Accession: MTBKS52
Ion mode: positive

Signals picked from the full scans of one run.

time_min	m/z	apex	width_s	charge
6.56	102.027	1.7e1	8	-
6.56	112.519	8.1e0	10	-
6.57	158.009	3.4e1	3	-
6.57	125.958	4.1e0	5	-
6.60	141.963	5.5e1	4	-
6.60	128.953	4.1e1	4	-
6.60	169.973	1.6e1	3	-
6.60	210.925	6.1e0	5	-
6.60	202.955	1.0e1	3	-
6.61	110.021	5.2e1	16	-
6.61	100.511	2.1e1	6	-
6.61	188.944	4.1e0	4	-
6.62	100.012	7.8e0	5	-
6.63	114.965	6.3e0	5	-
6.65	200.996	1.2e1	4	-
6.65	112.984	5.4e0	5	-
6.65	160.946	3.0e0	4	-
6.68	169.968	1.0e1	4	-
6.69	147.971	1.7e1	4	-
6.69	208.969	5.1e0	5	-
6.73	169.997	1.5e1	5	-
6.74	112.518	8.7e0	3	-
6.74	102.008	7.7e0	5	-
6.75	128.958	5.5e1	4	-
6.75	184.985	3.5e1	3	-
6.75	113.020	1.0e1	6	-
6.76	139.989	1.2e1	6	-
6.76	803.200	1.2e1	4	-
6.79	112.019	5.9e1	26	-
6.79	111.976	1.1e1	4	-
6.79	100.009	8.1e0	4	-
6.81	185.976	7.1e0	8	-
6.82	241.871	1.9e1	4	-
6.82	100.515	1.8e1	5	-
6.82	112.513	9.1e0	5	-
6.84	128.955	4.8e1	6	-
6.86	141.960	5.8e1	12	-
6.86	100.506	1.6e1	8	-
6.87	157.036	5.1e0	4	-
6.87	130.011	1.3e1	5	-
